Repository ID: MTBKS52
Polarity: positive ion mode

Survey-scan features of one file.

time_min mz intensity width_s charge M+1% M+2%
8.84 112.015 8.6e1 4 - - -
8.86 176.960 6.1e0 4 - - -
8.87 113.967 4.2e1 3 - - -
8.87 125.959 6.7e0 6 - - -
8.87 119.049 6.1e0 3 - - -
8.88 303.876 1.9e1 8 - - -
8.88 140.962 1.1e1 4 - - -
8.89 141.959 7.5e1 9 - - -
8.89 113.964 5.4e1 17 - - -
8.89 111.520 2.5e1 6 - - -
8.90 148.975 4.1e0 4 - - -
8.90 110.519 8.1e0 9 - - -
8.93 171.994 2.7e1 10 - - -
8.93 156.969 2.5e1 5 - - -
8.93 114.964 7.9e0 3 - - -
8.95 100.011 7.1e0 4 - - -
8.95 102.030 1.2e1 4 - - -
8.95 102.510 5.1e0 4 - - -
8.96 149.957 2.4e1 5 - - -
8.96 142.960 7.0e0 5 - - -
8.96 196.013 5.1e0 6 - - -
8.97 147.959 1.1e1 3 - - -
8.97 115.957 8.1e0 5 - - -
8.98 100.511 2.8e1 7 - - -
9.01 208.947 7.8e0 4 - - -
9.01 153.980 1.6e1 4 - - -
9.01 270.869 4.1e0 5 - - -
9.02 111.514 2.2e1 6 - - -
9.02 102.088 7.1e0 8 - - -
9.03 223.989 1.1e1 3 - - -
9.04 433.234 3.5e1 4 - - -
9.04 100.013 6.1e0 4 - - -
9.04 140.948 5.1e0 3 - - -
9.06 404.206 6.1e1 7 - - -
9.06 184.984 4.4e1 9 - - -
9.06 105.068 4.2e1 8 - - -
9.06 147.978 1.1e1 4 - - -
9.06 467.208 4.4e1 4 - - -
9.06 139.023 1.3e1 5 - - -
9.06 303.913 8.1e0 5 - - -
9.06 471.251 6.1e0 4 - - -
9.07 419.230 6.8e1 5 - - -
9.07 199.987 1.4e1 5 - - -
9.07 188.972 8.1e0 4 - - -
9.07 145.972 7.1e0 4 - - -
9.09 101.004 4.1e0 6 - - -
9.11 172.005 2.4e1 4 - - -
9.11 288.284 1.2e1 5 - - -
9.12 128.949 3.1e1 5 - - -
9.12 467.218 5.4e1 6 - - -
9.12 105.071 4.7e1 7 - - -
9.12 113.968 4.7e1 6 - - -
9.12 100.511 2.4e1 5 - - -
9.12 100.006 7.1e0 3 - - -
9.13 144.985 1.0e1 9 - - -
9.14 486.079 4.2e1 4 - - -
9.15 112.517 1.6e1 5 - - -
9.15 145.961 1.1e1 4 - - -
9.16 410.161 8.6e1 6 - - -
9.16 141.959 6.2e1 4 - - -
9.16 145.933 9.1e0 3 - - -
9.17 165.073 7.1e0 3 - - -
9.17 110.514 5.1e0 3 - - -
9.17 117.955 5.1e0 4 - - -
9.17 143.961 1.9e1 3 - - -
9.17 484.090 8.1e0 6 - - -
9.17 256.922 8.0e0 3 - - -
9.17 163.076 5.0e0 4 - - -
9.18 102.504 6.4e0 3 - - -
9.19 433.248 3.3e1 4 - - -
9.19 139.982 1.8e1 9 - - -
9.20 111.980 1.3e1 3 - - -
9.20 140.001 7.8e0 3 - - -
9.22 121.065 3.8e1 7 - - -
9.22 102.016 1.7e1 7 - - -
9.22 113.007 1.5e1 4 - - -
9.23 101.067 1.2e1 8 - - -
9.24 153.979 1.3e1 6 - - -
9.24 102.503 5.1e0 3 - - -
9.25 111.521 2.5e1 8 - - -
9.26 241.880 2.2e1 7 - - -
9.27 154.993 2.4e1 5 - - -
9.27 288.285 5.1e0 3 - - -
9.28 129.055 5.8e0 3 - - -
9.29 100.512 2.6e1 7 - - -
9.29 124.968 4.1e0 3 - - -
9.30 141.958 5.6e1 4 - - -
9.31 112.516 1.7e1 3 - - -
9.32 432.239 8.1e0 5 - - -
9.33 128.951 3.3e1 5 - - -
9.33 158.005 2.6e1 8 - - -
9.33 110.519 1.1e1 5 - - -
9.34 258.879 2.0e1 4 - - -
9.35 112.963 1.2e1 6 - - -
9.35 102.031 1.2e1 6 - - -
9.36 139.023 1.5e1 4 - - -
9.36 109.016 4.1e0 4 - - -
9.37 115.968 1.5e1 6 - - -
9.37 213.876 4.1e0 3 - - -
9.39 141.963 6.9e1 5 - - -
